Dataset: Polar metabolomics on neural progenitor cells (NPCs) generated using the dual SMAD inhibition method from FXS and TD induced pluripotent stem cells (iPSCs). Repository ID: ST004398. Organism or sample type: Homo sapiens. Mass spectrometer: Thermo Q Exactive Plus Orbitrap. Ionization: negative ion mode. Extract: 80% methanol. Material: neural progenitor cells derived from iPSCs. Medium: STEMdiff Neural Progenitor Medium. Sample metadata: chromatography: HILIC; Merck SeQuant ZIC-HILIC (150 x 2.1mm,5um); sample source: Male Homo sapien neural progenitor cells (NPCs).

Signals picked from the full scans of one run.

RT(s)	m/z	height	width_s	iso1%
661	143.035	2.3e5	10	-
661	155.035	2.3e5	13	-
661	185.046	2.2e5	34	-
661	168.040	2.1e5	30	-
661	201.089	2.0e5	16	-
661	227.105	1.8e5	12	-
661	164.065	1.8e5	17	-
661	147.055	1.8e5	14	-
661	170.046	1.7e5	34	-
661	101.034	1.5e5	47	-
661	192.077	1.5e5	13	-
661	158.054	1.4e5	9	-
661	215.057	1.4e5	12	-
661	160.070	1.4e5	9	-
661	119.035	1.4e5	19	-
661	167.045	1.4e5	12	-
661	231.088	1.3e5	24	-
661	127.014	1.3e5	33	-
661	372.971	1.3e6	24	-
661	450.949	2.7e5	23	21
662	293.997	3.6e5	20	-
662	89.013	2.7e5	32	-
662	212.989	2.6e5	12	-
662	296.983	2.2e5	14	-
662	189.041	1.9e5	13	-
662	212.057	1.7e5	14	-
662	115.029	1.7e5	33	-
662	106.048	1.4e5	46	-
662	124.014	1.4e5	32	-
664	217.016	1.8e5	14	-
664	373.972	1.7e5	24	-
664	213.001	1.7e5	12	-
665	87.007	7.7e5	53	-
665	310.979	2.1e5	12	-
665	230.999	2.1e5	12	-
665	191.046	1.5e5	6	-
667	262.057	5.0e5	13	-
667	259.023	1.5e5	12	-
667	182.963	1.5e5	93	-
668	398.956	2.5e5	13	-
669	360.971	7.7e5	17	8
669	168.990	3.4e5	16	-
669	135.030	2.6e5	6	-
671	458.949	3.7e5	17	8
671	480.931	1.8e5	23	-
672	205.035	3.3e5	10	-
672	604.071	3.0e5	10	21
674	138.066	9.4e5	71	-
674	94.003	8.3e5	10	-
674	117.019	5.8e5	9	-
674	135.030	4.7e5	4	-
674	225.089	4.3e5	31	-
674	104.024	3.9e5	10	-
674	169.051	3.3e5	30	-
674	243.100	3.2e5	14	6
674	172.051	3.0e5	27	-
674	217.073	3.0e5	13	-
674	229.084	3.0e5	10	-
674	155.035	3.0e5	32	-
674	226.073	2.7e5	30	-
674	244.084	2.5e5	7	-
674	212.057	2.4e5	7	-
674	240.089	2.4e5	10	-
674	223.073	2.1e5	15	-
674	147.055	2.1e5	30	-
674	136.014	2.0e5	63	-
674	109.003	2.0e5	10	-
674	132.039	1.9e5	36	-
674	149.082	1.9e5	13	-
674	187.098	1.9e5	46	-
674	108.032	1.8e5	9	-
674	206.068	1.8e5	33	-
674	197.082	1.7e5	32	-
674	194.056	1.7e5	10	-
674	217.084	1.7e5	7	-
674	125.071	1.7e5	33	-
674	129.029	1.6e5	14	-
674	234.099	1.6e5	3	-
674	139.014	1.6e5	13	-
674	259.095	1.5e5	8	-
674	207.052	1.5e5	16	-
674	209.067	1.5e5	13	-
674	186.066	1.4e5	7	-
674	176.065	1.4e5	14	-
674	221.068	1.4e5	10	-
674	85.039	1.4e5	6	-
674	131.043	1.4e5	7	-
674	160.070	1.3e5	13	-
674	266.116	1.3e5	30	-
677	481.978	4.8e5	13	10
677	238.910	1.8e5	76	-
677	220.899	1.4e5	56	-
678	216.928	6.5e5	91	-
680	369.000	2.1e5	16	-
680	336.888	1.4e5	66	-
681	175.024	4.5e5	16	-
682	402.046	1.5e5	10	12
682	209.030	1.4e5	48	-
683	286.068	5.0e5	10	12
684	402.057	2.9e5	10	12
684	198.917	1.7e5	85	-
684	103.039	1.6e5	286	-
685	139.014	1.7e5	13	-
685	135.038	1.4e5	29	-
685	112.003	1.3e5	23	-
687	109.003	2.1e5	16	-
688	134.071	6.1e5	86	-
688	160.062	5.3e5	32	-
688	135.030	5.1e5	14	-
688	147.030	4.4e5	37	-
688	79.029	2.3e5	16	-
688	192.077	2.1e5	30	-
688	220.084	2.0e5	6	-
688	164.065	2.0e5	35	-
688	146.046	1.8e5	24	-
688	119.035	1.8e5	13	-
688	215.068	1.6e5	14	-
688	231.100	1.5e5	13	-
688	151.070	1.5e5	39	-
688	216.915	1.3e5	50	-
690	188.093	2.6e5	20	-
690	148.062	2.6e5	14	-
690	143.035	2.3e5	17	-
690	122.071	2.0e5	45	-
690	170.046	1.9e5	19	-
690	158.054	1.6e5	37	-
690	123.066	1.5e5	29	-
691	86.023	1.0e6	172	-
691	117.020	3.9e5	16	-
691	232.084	3.0e5	30	-
691	118.950	2.8e5	92	-
691	242.105	2.1e5	12	-
691	224.094	2.0e5	12	-
691	182.046	1.9e5	20	-
691	129.029	1.8e5	22	-
691	93.044	1.7e5	68	-
691	137.054	1.7e5	39	-
691	201.089	1.7e5	37	-
691	106.036	1.7e5	32	-
691	163.050	1.5e5	22	-
693	76.003	2.7e5	19	-
693	139.061	1.4e5	16	-
695	131.081	2.7e5	19	-
695	444.070	1.7e5	10	17
695	124.014	1.6e5	62	-
695	137.071	1.4e5	39	-
697	136.961	2.6e5	85	-
697	230.068	2.1e5	30	-
698	464.098	1.4e5	10	26
701	252.924	3.7e5	75	-
701	76.987	3.0e5	6	-
701	135.030	2.4e5	7	-
701	85.003	1.3e5	12	-
704	136.948	3.8e5	98	-
706	196.928	1.6e5	82	-
706	404.132	1.5e5	10	12
707	234.914	2.6e5	75	-
707	254.991	2.4e5	8	-
707	170.996	2.1e5	62	-
708	312.892	1.7e5	70	-
708	126.055	1.4e5	30	-
710	248.023	2.6e5	13	-
710	204.033	1.7e5	17	-
714	237.007	2.4e5	10	-
714	579.028	3.1e5	12	17
716	147.029	3.0e5	30	-
716	386.034	8.2e5	11	-
717	521.984	2.9e5	15	12
717	240.871	1.7e5	32	-
719	145.013	1.5e5	12	-
720	138.066	6.8e5	20	-
720	94.003	5.4e5	17	-
720	117.020	3.8e5	12	-
720	76.003	2.8e5	16	-
720	233.030	2.3e5	11	-
720	127.014	1.8e5	20	-
720	72.992	1.7e5	45	-
720	132.039	1.5e5	22	-
720	119.035	1.4e5	14	-
720	170.046	1.4e5	46	-
720	156.942	1.4e5	58	-
720	164.057	1.4e5	32	-
720	85.003	1.3e5	22	-
720	139.014	1.3e5	40	-
721	135.030	3.9e5	17	-
721	178.072	1.7e5	25	-
721	182.046	1.4e5	16	-
721	212.057	1.3e5	26	-
723	260.893	1.3e5	85	-
727	176.941	2.9e5	82	-
729	158.943	3.6e5	86	-
730	265.148	2.6e5	58	-
736	325.185	2.8e5	59	27
736	194.056	1.5e5	7	-
737	311.169	2.0e5	58	27
737	224.916	1.9e5	70	-
737	119.035	1.4e5	17	-
737	109.003	1.4e5	16	-
739	180.957	1.9e5	56	-
739	208.934	1.6e5	19	-
739	122.966	1.5e5	63	-
740	172.957	1.2e6	53	-
740	162.959	2.4e5	63	-
742	153.066	5.6e5	24	-
742	323.146	2.0e5	17	12
742	173.957	1.4e5	22	-
743	140.964	1.9e5	78	-
744	172.070	1.4e5	9	-
744	164.057	1.4e5	10	-
744	232.925	1.4e5	26	-
744	206.068	1.3e5	16	-
747	154.946	3.0e5	55	-
747	147.030	2.2e5	7	-
747	122.032	1.3e5	53	-
747	319.064	1.3e5	6	-
752	117.019	4.3e5	13	-
752	220.084	2.2e5	4	-
752	119.035	1.7e5	7	-
752	182.963	1.6e5	103	-
752	282.111	1.6e5	12	-
752	242.068	1.3e5	6	-
752	283.095	1.3e5	4	-
754	146.045	3.3e5	14	-
754	128.526	2.4e5	10	-
754	418.040	2.1e5	9	-
754	364.014	1.7e5	15	-
755	424.036	7.8e5	13	14
755	502.014	6.2e5	13	-
755	685.097	3.3e5	10	-
756	216.051	1.2e6	11	8
756	120.055	1.1e6	6	-
756	641.133	3.5e5	7	25
756	173.008	1.9e5	17	-
756	441.985	1.7e5	11	-
756	80.016	1.5e5	11	-
756	579.991	1.3e5	14	48
756	284.041	5.7e5	11	-
756	328.048	2.5e5	11	14
757	343.047	3.4e5	14	22
757	423.040	2.0e5	13	-
757	503.016	1.5e5	11	-
757	137.531	1.3e5	6	-
758	320.082	4.2e5	13	-
758	380.029	2.2e5	10	-
759	342.032	2.9e5	13	-
759	419.988	2.5e5	11	-
759	358.018	1.9e5	13	-
759	461.990	1.9e5	14	31
759	386.008	1.4e5	19	-
759	440.021	5.7e5	14	15
759	364.026	4.7e5	16	-
759	501.017	1.9e5	11	-
760	462.004	3.4e5	17	14
760	440.008	2.1e5	13	-
762	76.987	2.4e5	7	-
762	109.003	1.7e5	11	-
762	85.003	1.5e5	14	-
762	112.003	1.3e5	7	-
763	147.030	4.3e5	27	-
763	117.019	4.3e5	13	-
763	217.084	2.0e5	16	-
763	121.059	1.7e5	34	-
763	119.035	1.6e5	11	-
763	121.003	1.4e5	27	-
763	131.043	1.4e5	19	-
763	107.060	1.4e5	17	-
763	197.082	1.3e5	10	-
763	258.921	1.7e5	221	-
764	203.088	1.4e5	26	-
765	265.057	1.9e5	16	-
766	83.012	1.4e5	52	-
767	313.186	1.5e5	10	14
767	176.065	1.4e5	11	-
769	162.959	2.7e5	20	-
769	220.084	2.5e5	5	-
769	146.046	2.0e5	6	-
769	158.054	2.0e5	37	-
769	188.046	2.0e5	17	-
769	197.057	1.9e5	23	-
769	215.068	1.8e5	20	-
769	194.946	1.7e5	44	-
769	174.030	1.7e5	23	-
769	186.041	1.6e5	14	-
769	224.916	1.4e5	20	-
769	166.025	1.3e5	17	-
769	206.057	1.3e5	7	-
770	216.928	2.7e5	29	-
770	319.064	2.1e5	30	-
770	180.957	1.7e5	22	-
770	136.961	1.6e5	24	-
772	122.966	1.9e5	20	-
773	272.884	1.6e5	27	16
773	195.905	1.6e5	26	-
775	117.019	3.7e5	7	-
775	146.046	1.8e5	14	-
780	170.996	2.3e5	98	-
785	169.097	2.0e5	152	-
785	72.992	2.0e5	34	-
785	101.034	1.7e5	100	-
785	85.003	1.3e5	17	-
786	173.956	3.6e5	41	-
786	156.077	3.5e5	24	-
786	253.077	2.4e5	27	-
786	315.045	1.9e5	35	-
786	391.180	1.9e5	17	13
787	369.198	1.0e6	16	12
787	293.063	6.6e5	23	5
787	306.077	6.3e5	49	-
787	117.020	4.1e5	16	-
787	213.084	3.3e5	29	-
787	271.082	3.3e5	23	-
787	174.101	2.4e5	23	-
787	521.328	1.5e5	16	22
787	445.194	1.3e5	17	13
789	115.029	2.7e5	14	-
789	215.068	2.1e5	43	-
789	144.019	2.1e5	11	-
789	146.046	2.0e5	9	-
789	217.084	1.9e5	27	-
789	188.046	1.7e5	10	-
789	206.057	1.5e5	11	-
789	181.051	1.4e5	6	-
789	216.052	1.4e5	39	-
789	197.057	1.4e5	20	-
789	201.041	1.4e5	9	-
789	151.070	1.3e5	63	-
789	119.043	1.3e5	7	-
789	188.082	1.3e5	20	-
789	347.216	2.6e5	15	-
790	232.924	5.0e5	43	-
790	235.079	4.1e5	30	-
792	76.969	1.0e6	213	-
792	154.946	9.4e5	40	-
792	178.059	3.8e5	19	-
792	174.954	2.5e5	37	-
792	301.051	1.4e5	37	-
792	489.158	1.3e5	20	-
795	122.054	1.3e5	13	-
796	117.019	4.3e5	9	-
799	121.003	1.5e5	14	-
799	174.030	1.4e5	24	-
799	119.043	1.4e5	14	-
799	106.043	1.3e5	10	-
799	187.098	1.3e5	72	-
800	117.019	6.0e5	4	-
800	192.077	2.2e5	59	-
800	172.070	1.8e5	14	-
800	121.059	1.8e5	42	-
800	186.041	1.7e5	16	-
800	146.046	1.6e5	9	-
800	134.054	1.6e5	34	-
800	204.052	1.6e5	26	-
800	106.048	1.6e5	19	-
800	192.088	1.5e5	44	-
800	122.043	1.5e5	30	-
800	186.066	1.4e5	69	-
800	154.025	1.3e5	23	-
800	96.019	1.3e5	21	-
800	152.082	1.3e5	36	-
802	85.003	1.7e5	9	-
803	194.905	9.0e5	56	-
803	195.905	1.7e5	36	-
805	116.927	9.2e5	34	-
805	208.934	2.7e5	93	-
805	210.931	1.4e5	13	-
809	143.045	1.3e5	6	-
813	182.963	1.3e5	29	-
815	117.020	5.0e5	14	-
815	170.046	2.3e5	57	-
815	188.082	1.5e5	9	-
815	181.051	1.3e5	6	-
815	92.013	1.3e5	6	-
817	112.936	4.9e5	11	-
817	171.102	2.4e5	287	-
825	136.948	2.8e5	160	-
826	117.019	7.2e5	7	-
826	243.100	5.3e5	3	18
826	118.003	4.6e5	13	-
826	220.083	3.9e5	4	-
826	227.105	3.3e5	3	-
826	182.046	3.1e5	9	-
826	227.068	3.0e5	3	-
826	257.116	2.9e5	3	-
826	224.094	2.9e5	3	-
826	223.073	2.7e5	3	-
826	158.054	2.6e5	20	-
826	134.046	2.5e5	93	-
826	188.046	2.5e5	13	-
826	256.084	2.4e5	6	-
826	217.084	2.4e5	14	-
826	186.041	2.2e5	7	-
826	201.041	2.1e5	9	-
826	106.043	2.1e5	13	-
826	174.030	2.0e5	23	-
826	123.066	2.0e5	24	-
826	96.044	1.9e5	34	-
826	131.043	1.9e5	9	-
826	119.043	1.8e5	11	-
826	260.115	1.7e5	3	-
826	166.025	1.6e5	9	-
